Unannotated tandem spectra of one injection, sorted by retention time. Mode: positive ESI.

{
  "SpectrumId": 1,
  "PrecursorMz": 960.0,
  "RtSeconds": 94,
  "mz_array": [960.0, 958.0, 898.3, 764.1, 135.1, 716.6, 601.0, 731.8, 743.8, 413.3, 480.4, 854.7, 924.6, 941.1, 590.8, 790.0, 312.2, 922.0, 957.1],
  "intensity_array": [100, 8, 5, 5, 5, 5, 5, 5, 5, 5, 5, 4, 4, 4, 4, 4, 4, 4, 4]
}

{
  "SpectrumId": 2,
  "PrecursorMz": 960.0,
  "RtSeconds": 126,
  "mz_array": [960.0, 960.1, 923.9, 852.0, 174.0, 566.4, 918.4, 273.0, 730.4, 942.0, 413.3, 928.0, 951.5, 957.8, 709.9, 855.5, 472.9, 523.3, 737.4, 908.1, 958.0, 941.0],
  "intensity_array": [100, 7, 6, 6, 5, 5, 5, 5, 5, 4, 4, 4, 4, 4, 4, 4, 4, 4, 4, 3, 3, 3]
}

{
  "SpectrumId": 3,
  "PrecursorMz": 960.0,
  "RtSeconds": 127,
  "mz_array": [960.0, 157.0, 440.0, 357.4, 663.3, 942.9, 816.7, 369.1, 833.6, 441.3, 822.8, 725.7, 876.7, 700.3, 814.2, 927.2, 958.0],
  "intensity_array": [100, 5, 5, 5, 5, 5, 4, 4, 4, 4, 4, 4, 4, 4, 3, 3, 3]
}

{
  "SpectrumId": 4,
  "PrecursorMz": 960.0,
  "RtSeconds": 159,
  "mz_array": [960.0, 941.5, 497.9, 450.4, 856.0, 804.4, 937.0, 288.9, 404.9, 507.2, 859.2, 811.9, 301.2, 876.8, 719.7, 733.6, 874.4, 742.7, 865.8, 885.6, 942.0, 746.3],
  "intensity_array": [100, 5, 5, 4, 4, 4, 4, 4, 4, 4, 4, 4, 4, 4, 3, 3, 3, 3, 3, 3, 3, 3]
}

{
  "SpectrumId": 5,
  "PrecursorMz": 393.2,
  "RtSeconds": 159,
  "mz_array": [393.2, 149.0, 114.1, 330.9, 371.0, 222.9, 376.9, 189.0, 113.3, 150.0, 216.9, 149.0, 186.9, 333.4],
  "intensity_array": [100, 47, 11, 11, 11, 9, 9, 9, 9, 9, 8, 8, 8, 8]
}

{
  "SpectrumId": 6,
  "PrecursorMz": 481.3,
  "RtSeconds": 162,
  "mz_array": [481.3, 426.5, 431.4, 294.5, 338.5, 409.8, 327.9, 462.3, 372.2, 309.2, 279.1, 375.2, 388.0, 479.2, 316.2, 392.8, 481.4, 260.8, 312.9, 371.0, 417.0, 392.2],
  "intensity_array": [100, 4, 4, 3, 3, 3, 3, 3, 3, 3, 3, 3, 3, 3, 3, 3, 3, 2, 2, 2, 2, 2]
}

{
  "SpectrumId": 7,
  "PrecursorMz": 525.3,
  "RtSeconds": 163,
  "mz_array": [525.3, 499.5, 440.9, 500.5, 498.8, 449.9, 409.2, 453.9, 490.0, 277.8, 441.1, 509.5, 225.1, 493.9, 135.0, 247.1, 369.2, 417.2, 469.0, 413.0, 441.8, 490.5],
  "intensity_array": [100, 10, 7, 7, 7, 6, 6, 6, 6, 6, 6, 6, 5, 5, 5, 5, 5, 5, 5, 5, 5, 5]
}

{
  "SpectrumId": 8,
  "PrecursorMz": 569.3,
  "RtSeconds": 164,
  "mz_array": [569.3, 293.9, 567.2, 546.0, 566.3, 491.1, 511.3, 190.9, 464.6],
  "intensity_array": [100, 6, 6, 6, 5, 5, 5, 5, 5]
}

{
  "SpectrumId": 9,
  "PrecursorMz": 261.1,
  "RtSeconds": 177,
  "mz_array": [261.1, 259.1, 233.0, 171.0, 183.6, 236.6, 96.1, 161.0, 228.0, 230.6, 130.1, 243.9, 259.1, 214.9, 259.1, 125.0, 139.0, 143.8, 144.0, 207.0, 181.0, 223.1],
  "intensity_array": [100, 14, 10, 9, 9, 9, 9, 8, 8, 8, 8, 8, 8, 8, 8, 7, 7, 7, 7, 7, 7, 7]
}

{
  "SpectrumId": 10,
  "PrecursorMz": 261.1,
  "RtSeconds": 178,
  "mz_array": [261.1, 177.0, 218.5, 217.2, 210.1, 138.0, 190.5, 131.1, 220.9, 249.1, 203.0, 259.1, 84.1, 222.4, 148.1, 189.0, 261.2, 259.2, 197.4, 259.2, 261.1, 244.1],
  "intensity_array": [100, 10, 10, 9, 8, 8, 8, 7, 7, 7, 7, 7, 7, 7, 7, 7, 7, 6, 6, 6, 6, 6]
}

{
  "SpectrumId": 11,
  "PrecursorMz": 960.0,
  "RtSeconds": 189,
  "mz_array": [960.0, 960.1, 958.0, 779.7, 908.8, 959.8, 836.7, 846.3, 901.7, 960.2, 581.8, 751.1, 886.8, 867.7, 832.3, 839.8, 859.0, 897.2, 899.7, 900.6, 369.2],
  "intensity_array": [100, 6, 6, 5, 5, 5, 5, 5, 5, 4, 4, 4, 4, 4, 4, 4, 4, 4, 4, 4, 4]
}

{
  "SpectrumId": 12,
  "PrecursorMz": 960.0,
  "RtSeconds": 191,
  "mz_array": [960.0, 960.2, 874.4, 917.9, 235.1, 816.3, 887.3, 301.2, 748.3, 875.2, 958.0, 227.0, 259.4, 937.4, 523.9, 831.3, 936.2, 727.7, 742.9, 897.2, 553.9, 639.3],
  "intensity_array": [100, 5, 5, 4, 4, 4, 3, 3, 3, 3, 3, 3, 3, 3, 3, 3, 3, 3, 3, 3, 3, 3]
}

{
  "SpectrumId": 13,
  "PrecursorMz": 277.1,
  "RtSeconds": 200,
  "mz_array": [277.1, 277.1, 208.0, 255.1, 270.1, 233.1, 151.0, 222.9, 183.1, 201.1, 275.1, 247.5, 277.2, 239.1, 106.3, 198.0, 198.9, 69.1, 184.1, 216.1, 233.6, 158.9],
  "intensity_array": [100, 13, 8, 8, 8, 8, 8, 8, 7, 7, 7, 7, 7, 7, 7, 7, 6, 6, 6, 6, 6, 6]
}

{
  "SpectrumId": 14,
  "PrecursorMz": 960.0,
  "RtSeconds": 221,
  "mz_array": [960.0, 822.2, 910.3, 480.8, 910.3, 838.3, 827.2, 289.1, 696.8, 269.0, 859.2, 231.0, 930.8, 349.0, 818.8, 938.6, 877.7, 899.5, 849.2, 629.8, 858.1, 873.7],
  "intensity_array": [100, 5, 5, 5, 4, 4, 4, 4, 4, 4, 4, 4, 4, 4, 4, 4, 4, 4, 4, 3, 3, 3]
}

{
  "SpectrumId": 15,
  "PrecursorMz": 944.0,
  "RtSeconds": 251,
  "mz_array": [944.0, 908.6, 682.6, 826.1, 887.4, 869.7, 595.2, 877.8, 900.7, 698.1, 773.4, 810.7, 939.7, 766.8, 802.3, 540.8, 715.0, 815.3, 819.2, 813.3, 227.0, 849.6],
  "intensity_array": [100, 8, 8, 8, 8, 8, 8, 8, 8, 7, 7, 7, 7, 7, 7, 7, 7, 7, 7, 7, 6, 6]
}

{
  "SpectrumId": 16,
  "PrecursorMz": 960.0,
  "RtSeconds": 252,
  "mz_array": [960.0, 783.2, 691.2, 787.8, 595.1, 859.7, 866.7, 263.0, 235.1, 824.6, 718.7, 859.9, 685.8, 814.2, 844.8, 866.1, 870.7, 876.4, 529.0, 746.0, 848.7, 665.2],
  "intensity_array": [100, 5, 5, 4, 4, 4, 4, 4, 4, 4, 3, 3, 3, 3, 3, 3, 3, 3, 3, 3, 3, 3]
}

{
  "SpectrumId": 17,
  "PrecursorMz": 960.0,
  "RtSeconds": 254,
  "mz_array": [960.0, 122.3, 108.0, 630.7, 805.8, 894.1, 858.9, 883.8, 227.0, 648.5, 849.3, 159.0, 522.6, 690.0, 746.4, 631.1, 810.4, 863.2, 901.7, 905.4, 912.3, 958.0],
  "intensity_array": [100, 6, 5, 5, 5, 5, 5, 5, 5, 5, 4, 4, 4, 4, 4, 4, 4, 4, 4, 4, 3, 3]
}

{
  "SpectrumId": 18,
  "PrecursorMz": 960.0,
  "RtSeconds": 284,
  "mz_array": [960.0, 894.2, 697.0, 758.8, 840.7, 566.7, 822.2, 134.0, 959.9, 873.6, 367.0, 384.2, 821.6, 852.2, 469.3, 834.2, 871.2, 958.0, 130.0, 710.8, 413.3, 960.3],
  "intensity_array": [100, 4, 4, 4, 4, 3, 3, 3, 3, 3, 3, 3, 3, 3, 3, 3, 3, 3, 3, 3, 2, 2]
}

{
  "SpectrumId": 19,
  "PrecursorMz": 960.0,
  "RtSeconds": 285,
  "mz_array": [960.0, 489.8, 567.2, 793.7, 867.3, 227.0, 359.2, 907.7, 599.7, 919.7, 236.1, 285.1, 833.3, 898.4, 854.5, 855.3, 859.8, 430.9, 866.7, 913.9, 926.8, 869.8],
  "intensity_array": [100, 5, 4, 4, 4, 4, 4, 4, 4, 4, 4, 4, 4, 4, 3, 3, 3, 3, 3, 3, 3, 3]
}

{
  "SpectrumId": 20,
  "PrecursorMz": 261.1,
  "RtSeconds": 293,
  "mz_array": [261.1, 259.3, 259.1, 131.6, 217.1, 212.9, 208.4, 123.1, 148.2, 152.7, 200.1, 180.9, 211.0, 220.9, 214.9, 215.0, 260.8, 200.0, 166.0, 202.1, 201.9, 219.1],
  "intensity_array": [100, 14, 10, 7, 7, 7, 7, 7, 7, 7, 6, 6, 6, 6, 6, 6, 6, 6, 5, 5, 5, 5]
}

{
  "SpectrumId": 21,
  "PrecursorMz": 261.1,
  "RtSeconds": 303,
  "mz_array": [261.1, 259.3, 259.2, 131.0, 203.1, 181.9, 217.1, 175.0, 235.9, 258.3, 144.0, 179.0, 117.1, 173.1, 217.4, 194.9, 134.9, 98.0, 208.0, 214.4, 242.1, 179.0],
  "intensity_array": [100, 12, 10, 9, 9, 8, 8, 7, 7, 7, 7, 7, 6, 6, 6, 6, 6, 6, 6, 6, 6, 6]
}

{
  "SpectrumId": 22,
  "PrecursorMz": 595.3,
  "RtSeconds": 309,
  "mz_array": [595.3, 540.9, 352.9, 277.1, 228.0, 321.2, 383.2, 149.0, 552.8, 553.1, 591.8, 235.1, 311.0, 526.3, 534.1, 336.9, 528.8, 595.4, 425.2],
  "intensity_array": [100, 8, 7, 6, 6, 6, 6, 5, 5, 5, 5, 5, 5, 5, 5, 5, 5, 5, 5]
}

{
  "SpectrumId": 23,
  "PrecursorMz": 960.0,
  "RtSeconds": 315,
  "mz_array": [960.0, 262.9, 917.0, 236.5, 864.8, 898.8, 752.8, 884.3, 885.8, 886.3, 895.2, 825.7, 863.3, 176.0, 895.0, 164.0, 760.7, 894.1, 920.9, 702.3, 897.5, 747.2],
  "intensity_array": [100, 6, 6, 6, 5, 5, 5, 5, 5, 5, 5, 5, 5, 4, 4, 4, 4, 4, 4, 4, 4, 4]
}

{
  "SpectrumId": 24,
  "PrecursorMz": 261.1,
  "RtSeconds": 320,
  "mz_array": [261.1, 259.1, 232.4, 104.0, 258.3, 243.2, 178.0, 203.1, 259.3, 226.6, 236.9, 259.1, 191.9, 130.1, 227.6, 241.2, 222.0, 225.5, 244.9, 144.0, 261.1],
  "intensity_array": [100, 11, 9, 8, 7, 7, 6, 6, 6, 6, 6, 6, 6, 6, 6, 6, 5, 5, 5, 5, 5]
}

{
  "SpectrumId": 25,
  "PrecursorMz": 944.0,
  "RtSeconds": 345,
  "mz_array": [944.0, 227.0, 880.7, 129.1, 865.8, 247.1, 842.3, 302.2, 850.8, 441.9, 576.9, 216.3, 379.9, 890.0, 691.7, 770.2, 808.1, 848.7, 898.8, 325.1, 878.7, 902.2],
  "intensity_array": [100, 17, 9, 7, 7, 6, 6, 6, 6, 6, 6, 6, 6, 6, 5, 5, 5, 5, 5, 5, 5, 5]
}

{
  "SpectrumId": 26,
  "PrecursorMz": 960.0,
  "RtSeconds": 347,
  "mz_array": [960.0, 881.2, 887.8, 799.8, 893.4, 836.2, 933.1, 431.1, 523.9, 801.0, 881.4, 719.8, 875.8, 688.8, 870.9, 668.1, 839.9, 859.6, 861.7, 690.9, 710.2, 839.1],
  "intensity_array": [100, 6, 6, 6, 5, 5, 5, 5, 5, 5, 5, 5, 5, 5, 5, 4, 4, 4, 4, 4, 4, 4]
}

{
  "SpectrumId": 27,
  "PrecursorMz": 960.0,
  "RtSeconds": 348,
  "mz_array": [960.0, 808.8, 388.0, 868.4, 881.2, 771.9, 710.8, 130.0, 847.9, 157.1, 874.2, 269.0, 846.7, 672.8, 205.6, 863.3, 862.2, 903.3, 909.3, 913.1, 227.0, 642.7],
  "intensity_array": [100, 7, 6, 6, 5, 5, 5, 5, 5, 5, 5, 4, 4, 4, 4, 4, 4, 4, 4, 4, 4, 4]
}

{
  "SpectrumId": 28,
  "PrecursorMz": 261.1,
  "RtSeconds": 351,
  "mz_array": [261.1, 259.1, 240.0, 212.9, 241.1, 191.6, 199.0, 204.9, 210.1, 219.1, 219.9, 111.1, 259.2, 258.3, 156.1, 185.1, 189.1, 233.4, 228.0, 129.5, 221.2],
  "intensity_array": [100, 13, 6, 6, 6, 6, 6, 6, 6, 6, 6, 5, 5, 5, 5, 5, 5, 5, 5, 4, 4]
}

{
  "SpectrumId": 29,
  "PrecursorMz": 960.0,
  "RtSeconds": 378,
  "mz_array": [960.0, 904.4, 295.0, 875.7, 887.8, 227.0, 639.8, 806.2, 850.8, 313.2, 757.9, 430.9, 863.7, 342.0, 874.6, 959.6, 859.3, 891.3, 362.9, 387.3, 911.7, 953.2],
  "intensity_array": [100, 9, 9, 8, 8, 8, 8, 8, 7, 7, 7, 7, 7, 7, 7, 7, 6, 6, 6, 6, 6, 6]
}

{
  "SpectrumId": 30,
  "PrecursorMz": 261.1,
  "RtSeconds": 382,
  "mz_array": [261.1, 259.1, 259.3, 169.0, 235.1, 144.1, 192.4, 223.0, 128.1, 108.0, 186.3, 191.1, 259.1, 248.1, 194.9, 219.1, 199.0, 205.1, 183.1, 221.1, 243.0, 256.9],
  "intensity_array": [100, 11, 9, 9, 9, 9, 8, 7, 7, 7, 7, 7, 7, 7, 7, 7, 7, 6, 6, 6, 6, 6]
}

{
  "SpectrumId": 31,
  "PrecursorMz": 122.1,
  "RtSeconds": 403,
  "mz_array": [122.1, 107.1, 48.5, 50.3, 102.0, 106.1, 106.0, 122.0],
  "intensity_array": [100, 16, 6, 6, 6, 6, 5, 5]
}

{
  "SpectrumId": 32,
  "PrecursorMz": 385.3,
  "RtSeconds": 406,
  "mz_array": [385.3, 383.2, 276.8, 385.2, 173.1, 213.1, 337.1, 324.3, 283.6, 110.1, 130.0, 383.2, 371.2, 303.0, 313.2, 136.9, 383.3, 343.0, 385.1, 108.0, 219.2, 297.9],
  "intensity_array": [100, 11, 10, 9, 8, 8, 8, 8, 7, 7, 7, 7, 7, 7, 7, 7, 7, 6, 6, 6, 6, 6]
}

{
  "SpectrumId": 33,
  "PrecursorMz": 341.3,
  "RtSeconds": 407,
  "mz_array": [341.3, 194.9, 339.2, 263.1, 341.2, 276.1, 151.1, 292.4, 300.9, 274.9, 241.1, 305.4, 184.9, 258.0, 135.0, 339.2, 299.9, 177.1, 231.0, 279.1, 339.1],
  "intensity_array": [100, 10, 10, 8, 7, 7, 7, 7, 7, 6, 6, 6, 6, 6, 6, 6, 6, 5, 5, 5, 5]
}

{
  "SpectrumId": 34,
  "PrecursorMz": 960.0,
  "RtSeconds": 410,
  "mz_array": [960.0, 749.6, 226.9, 796.6, 159.0, 739.8, 781.9, 859.8, 887.6, 916.0, 795.4, 866.4, 269.0, 256.0, 507.2, 823.7, 860.2, 907.2, 957.7, 385.2, 809.6, 833.2],
  "intensity_array": [100, 7, 7, 7, 7, 7, 6, 6, 6, 6, 6, 6, 6, 6, 6, 6, 6, 6, 6, 5, 5, 5]
}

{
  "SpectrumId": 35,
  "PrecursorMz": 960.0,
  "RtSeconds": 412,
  "mz_array": [960.0, 227.0, 791.7, 877.3, 960.1, 701.7, 903.8, 828.8, 894.7, 897.7, 689.3, 905.7, 810.3, 889.8, 608.1, 688.1, 818.7, 159.0, 877.9, 957.4, 917.4, 339.0],
  "intensity_array": [100, 12, 10, 10, 9, 8, 8, 8, 8, 8, 8, 8, 7, 7, 7, 7, 7, 7, 7, 7, 7, 7]
}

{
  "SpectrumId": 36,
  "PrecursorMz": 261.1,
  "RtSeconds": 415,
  "mz_array": [261.1, 259.1, 237.0, 216.1, 130.0, 184.7, 219.1, 200.9, 220.0, 156.1, 208.9, 132.1, 199.9, 220.9, 259.1, 199.0, 106.7, 188.1, 225.1, 153.0, 212.9, 67.0],
  "intensity_array": [100, 11, 8, 8, 6, 6, 6, 6, 6, 6, 6, 6, 6, 6, 6, 6, 5, 5, 5, 5, 5, 5]
}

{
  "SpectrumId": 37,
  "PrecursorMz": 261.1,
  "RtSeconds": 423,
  "mz_array": [261.1, 259.1, 259.1, 251.3, 188.0, 236.0, 75.9, 74.8, 259.1, 261.1, 135.1, 144.7, 182.9, 212.9, 259.3, 162.1, 259.0, 222.0, 128.1],
  "intensity_array": [100, 12, 11, 8, 8, 7, 7, 6, 6, 6, 6, 6, 6, 6, 6, 6, 6, 6, 5]
}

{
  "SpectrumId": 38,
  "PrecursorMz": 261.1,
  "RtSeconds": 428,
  "mz_array": [261.1, 259.1, 194.0, 185.0, 222.1, 232.1, 258.1, 261.1, 202.0, 259.3, 261.0, 160.1, 229.1, 46.0, 219.1, 232.0, 259.2, 257.1, 221.1, 174.0, 258.3, 259.1],
  "intensity_array": [100, 18, 10, 9, 9, 8, 8, 8, 7, 7, 7, 7, 7, 6, 6, 6, 6, 6, 6, 6, 6, 6]
}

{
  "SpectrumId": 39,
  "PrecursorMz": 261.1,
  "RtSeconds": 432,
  "mz_array": [261.1, 218.9, 218.1, 202.1, 242.9, 188.0, 108.0, 201.1, 216.1, 259.2, 259.3, 261.5, 98.4, 121.1, 257.1, 259.0, 91.1, 259.1, 178.0],
  "intensity_array": [100, 10, 8, 6, 6, 6, 5, 5, 5, 5, 5, 5, 5, 5, 5, 5, 5, 4, 4]
}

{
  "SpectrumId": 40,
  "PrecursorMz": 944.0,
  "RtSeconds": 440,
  "mz_array": [944.0, 159.0, 848.2, 796.2, 869.9, 257.0, 922.7, 267.0, 727.8, 669.9, 176.0, 874.9, 895.0, 289.9, 646.8, 901.7, 834.7, 842.2, 830.6, 941.6, 365.1, 558.9],
  "intensity_array": [100, 11, 10, 10, 9, 9, 9, 9, 9, 8, 8, 8, 8, 8, 8, 8, 7, 7, 7, 7, 7, 7]
}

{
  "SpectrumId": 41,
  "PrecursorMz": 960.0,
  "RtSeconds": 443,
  "mz_array": [960.0, 878.5, 816.8, 959.8, 885.5, 227.0, 575.8, 719.9, 834.7, 892.3, 957.0, 608.9, 752.8, 823.7, 482.1, 266.0, 288.9, 329.2, 564.8, 634.9, 838.3, 313.3],
  "intensity_array": [100, 8, 7, 7, 6, 6, 6, 6, 6, 6, 5, 5, 5, 5, 5, 5, 5, 5, 5, 5, 5, 5]
}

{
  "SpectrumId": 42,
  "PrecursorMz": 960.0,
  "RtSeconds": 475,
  "mz_array": [960.0, 226.9, 159.0, 902.9, 293.2, 296.9, 803.5, 896.4, 821.8, 956.6, 792.8, 528.8, 885.8, 905.3, 626.4, 820.3, 859.3, 878.7, 941.3, 424.9, 599.8, 851.7],
  "intensity_array": [100, 13, 13, 10, 9, 9, 9, 9, 9, 9, 8, 8, 8, 8, 8, 8, 8, 8, 8, 7, 7, 7]
}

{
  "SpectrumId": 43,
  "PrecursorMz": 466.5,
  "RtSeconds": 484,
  "mz_array": [466.5, 463.3, 330.9, 464.3, 463.8, 124.1, 194.9, 431.8, 367.3, 463.4, 242.9, 321.2, 332.1, 449.2, 265.0, 442.2, 408.2, 460.8, 186.0, 422.9, 317.9, 447.2],
  "intensity_array": [100, 15, 11, 8, 7, 7, 7, 7, 6, 6, 6, 6, 6, 6, 6, 6, 6, 5, 5, 5, 5, 5]
}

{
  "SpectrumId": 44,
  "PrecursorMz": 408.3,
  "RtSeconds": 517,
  "mz_array": [250.2, 221.2, 266.2, 178.1, 251.2, 406.2, 222.2, 362.3, 408.2, 150.1, 236.2, 248.2, 164.1, 136.1, 406.3, 267.2, 220.2, 247.2, 408.3, 180.7, 295.9, 138.1],
  "intensity_array": [100, 67, 56, 23, 22, 21, 18, 18, 18, 18, 16, 16, 15, 14, 13, 12, 11, 10, 10, 9, 9, 9]
}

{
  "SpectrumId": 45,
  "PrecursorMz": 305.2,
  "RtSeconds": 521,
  "mz_array": [305.2, 113.1, 149.0, 229.0, 305.2, 146.1, 282.1, 245.4, 108.0, 274.4, 243.1, 303.2, 236.9, 207.1, 303.1, 262.9, 303.1],
  "intensity_array": [100, 10, 10, 10, 10, 9, 9, 9, 8, 8, 7, 7, 7, 7, 7, 6, 6]
}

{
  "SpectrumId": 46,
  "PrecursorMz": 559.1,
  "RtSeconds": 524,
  "mz_array": [559.1, 559.4, 288.9, 226.9, 301.2, 210.6, 424.9, 557.3, 513.3, 559.3, 556.3, 554.3, 553.9, 404.1, 204.9, 292.9, 448.9, 558.8, 121.1, 474.1, 175.0, 216.9],
  "intensity_array": [100, 9, 8, 7, 6, 6, 6, 6, 5, 5, 5, 5, 4, 4, 4, 4, 4, 4, 4, 4, 4, 4]
}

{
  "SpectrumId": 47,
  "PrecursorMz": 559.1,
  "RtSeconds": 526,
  "mz_array": [559.1, 288.9, 173.1, 557.3, 517.2, 521.3, 120.3, 540.5, 483.9, 220.9, 289.0, 511.8, 556.3, 543.4, 559.4, 356.0, 301.2, 489.2, 347.9, 392.8, 421.1, 554.8],
  "intensity_array": [100, 51, 18, 13, 11, 11, 10, 10, 10, 9, 9, 9, 9, 8, 8, 8, 8, 8, 8, 8, 8, 8]
}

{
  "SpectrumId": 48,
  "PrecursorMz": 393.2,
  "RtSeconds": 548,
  "mz_array": [393.2, 149.0, 391.2, 153.1, 167.0, 350.9, 184.1, 354.3, 390.3, 211.0, 203.3, 313.2, 327.9, 346.8, 285.9, 313.2, 305.9, 251.0, 325.9],
  "intensity_array": [100, 13, 11, 8, 7, 6, 6, 6, 6, 5, 5, 5, 5, 5, 5, 5, 5, 5, 5]
}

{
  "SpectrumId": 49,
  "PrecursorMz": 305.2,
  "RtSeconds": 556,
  "mz_array": [305.2, 303.1, 305.2, 303.2, 305.1, 302.8, 258.5, 233.1, 305.2, 209.4, 225.9, 249.1, 108.9, 285.2, 303.2, 285.9, 301.4],
  "intensity_array": [100, 16, 9, 9, 8, 8, 8, 8, 7, 7, 6, 6, 6, 6, 6, 5, 5]
}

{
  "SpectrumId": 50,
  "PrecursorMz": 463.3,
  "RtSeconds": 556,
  "mz_array": [463.3, 463.3, 327.9, 334.9, 150.1, 463.2, 259.1, 361.1, 463.6, 345.1, 419.2, 379.2],
  "intensity_array": [100, 37, 28, 25, 22, 22, 21, 21, 19, 19, 18, 18]
}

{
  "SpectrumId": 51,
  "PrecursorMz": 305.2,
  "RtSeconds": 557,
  "mz_array": [305.2, 303.1, 303.1, 305.2, 305.1, 177.1, 235.9, 265.2, 106.8, 267.9, 262.9, 257.0, 293.4, 178.2, 288.2, 156.2, 182.9, 257.3, 289.1, 297.3, 108.0, 221.1],
  "intensity_array": [100, 13, 8, 8, 7, 7, 7, 6, 5, 5, 5, 5, 5, 5, 5, 5, 4, 4, 4, 4, 4, 4]
}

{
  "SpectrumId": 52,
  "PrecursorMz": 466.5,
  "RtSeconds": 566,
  "mz_array": [466.5, 463.3, 466.6, 374.2, 140.1, 330.9, 292.9, 159.0, 463.8, 407.8, 327.9, 451.2, 466.3, 464.3, 466.7, 464.5],
  "intensity_array": [100, 12, 7, 6, 6, 6, 6, 5, 5, 5, 5, 5, 5, 5, 4, 3]
}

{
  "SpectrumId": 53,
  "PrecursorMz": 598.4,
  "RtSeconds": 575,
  "mz_array": [598.4, 595.4, 596.4, 227.0, 598.3, 595.9, 362.9, 596.6, 285.0, 386.7, 435.6, 438.0, 598.1, 592.9, 534.9, 540.4, 587.4, 331.2, 595.8, 558.6, 598.2, 598.3],
  "intensity_array": [100, 24, 21, 11, 10, 9, 7, 7, 6, 6, 6, 6, 6, 5, 5, 5, 5, 5, 5, 5, 5, 5]
}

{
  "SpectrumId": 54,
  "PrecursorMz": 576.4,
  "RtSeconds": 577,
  "mz_array": [576.4, 574.4, 573.9, 301.2, 424.9, 574.3, 380.8, 573.3, 576.0, 305.0, 541.5, 447.9, 540.8, 439.7, 574.8, 515.9, 232.6, 298.0, 576.6, 179.0, 439.1, 574.5],
  "intensity_array": [100, 14, 12, 8, 8, 8, 8, 8, 8, 8, 8, 7, 7, 7, 7, 7, 7, 7, 6, 6, 6, 6]
}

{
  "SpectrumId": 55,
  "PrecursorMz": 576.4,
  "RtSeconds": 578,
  "mz_array": [576.4, 574.4, 565.9, 565.4, 430.9, 573.4, 573.9, 152.9, 144.1, 307.9, 574.3, 407.2, 117.1, 291.2, 288.9, 342.3, 290.1, 298.2, 358.3, 353.3, 442.3, 442.9],
  "intensity_array": [100, 10, 9, 8, 7, 7, 7, 6, 6, 5, 5, 5, 5, 5, 5, 5, 5, 5, 5, 5, 5, 4]
}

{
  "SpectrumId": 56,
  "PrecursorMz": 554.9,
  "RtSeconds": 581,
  "mz_array": [554.9, 551.4, 552.4, 551.9, 227.0, 214.2, 210.1, 524.9, 525.3, 276.2, 414.3, 551.6, 336.3, 488.9, 521.3, 298.2, 540.9, 407.0, 294.9, 417.2, 555.2, 127.2],
  "intensity_array": [100, 18, 10, 9, 7, 7, 6, 6, 6, 5, 5, 5, 5, 5, 5, 5, 5, 5, 5, 5, 5, 4]
}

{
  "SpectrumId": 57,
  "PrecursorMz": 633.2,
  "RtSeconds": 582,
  "mz_array": [633.1, 159.0, 226.9, 362.9, 430.9, 525.2, 622.9, 309.2, 151.0, 463.3, 327.3, 249.1, 498.9, 255.0, 91.0, 432.9, 449.2, 633.4, 631.4, 629.4],
  "intensity_array": [100, 28, 26, 16, 14, 12, 11, 11, 10, 10, 10, 9, 8, 8, 8, 8, 7, 6, 5, 5]
}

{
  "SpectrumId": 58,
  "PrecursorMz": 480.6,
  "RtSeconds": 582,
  "mz_array": [480.6, 411.2, 174.9, 232.1, 204.8, 177.1, 461.2, 351.1, 419.7, 480.3, 352.1, 448.8, 227.0, 445.4, 480.8, 295.1, 369.1, 478.8, 478.3, 261.1, 439.1, 460.3],
  "intensity_array": [100, 9, 7, 7, 7, 7, 7, 6, 6, 6, 6, 6, 6, 6, 6, 5, 5, 5, 5, 5, 5, 5]
}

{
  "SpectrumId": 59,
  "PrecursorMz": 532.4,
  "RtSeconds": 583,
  "mz_array": [532.4, 521.9, 453.8, 226.9, 529.3, 461.9, 529.9, 529.4, 524.6, 204.1, 395.2, 532.5, 257.2, 159.0, 173.1, 394.1, 496.3, 521.4, 522.9, 342.2, 400.8, 446.8],
  "intensity_array": [100, 25, 11, 10, 10, 8, 8, 8, 7, 7, 7, 7, 7, 7, 6, 6, 6, 6, 6, 6, 6, 6]
}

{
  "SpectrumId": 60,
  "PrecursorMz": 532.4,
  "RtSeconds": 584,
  "mz_array": [532.4, 521.9, 529.3, 529.8, 530.3, 529.9, 227.0, 465.2, 329.2, 402.8, 159.0, 521.4, 254.1, 442.4, 254.6, 532.5, 63.2, 161.0, 228.0, 472.9, 497.7, 530.4],
  "intensity_array": [100, 7, 7, 6, 6, 6, 5, 5, 5, 5, 4, 4, 4, 4, 4, 3, 3, 3, 3, 3, 3, 3]
}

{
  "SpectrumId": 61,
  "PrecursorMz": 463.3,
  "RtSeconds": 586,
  "mz_array": [463.3, 199.1, 397.8, 399.8, 93.4, 393.2, 461.3, 329.2, 383.2, 394.9, 463.6, 420.1, 379.2, 159.0, 443.2, 463.1, 461.1, 203.1, 376.8, 421.2, 417.2, 394.2],
  "intensity_array": [100, 33, 29, 29, 26, 25, 25, 24, 23, 23, 23, 23, 22, 22, 22, 22, 21, 21, 21, 21, 20, 20]
}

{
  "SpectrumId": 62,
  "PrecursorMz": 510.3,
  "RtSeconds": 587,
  "mz_array": [510.3, 508.6, 507.3, 508.3, 499.4, 508.5, 226.9, 507.8, 510.1, 499.9, 510.4, 306.9, 449.8, 65.2, 373.2, 329.7, 232.1, 298.2, 314.2, 500.4, 309.9, 301.2],
  "intensity_array": [100, 28, 23, 14, 13, 12, 11, 10, 9, 9, 7, 7, 7, 7, 7, 6, 6, 6, 6, 6, 6, 6]
}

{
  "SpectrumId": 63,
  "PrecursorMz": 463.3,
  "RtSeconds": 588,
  "mz_array": [463.3, 463.3, 270.2, 159.0, 227.0, 200.0, 199.1, 291.2, 460.8, 193.0, 256.9, 377.2, 323.3, 311.3, 402.3, 463.2],
  "intensity_array": [100, 84, 61, 55, 53, 50, 43, 43, 43, 38, 38, 36, 35, 34, 32, 23]
}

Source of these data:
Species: Cyanobacteria
Acquired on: maXis
Preparation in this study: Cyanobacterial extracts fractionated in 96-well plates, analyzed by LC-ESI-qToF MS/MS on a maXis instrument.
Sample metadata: method: LC-ESI-qToF MS/MS, maXis
Dataset: Cyanobacteria
Repository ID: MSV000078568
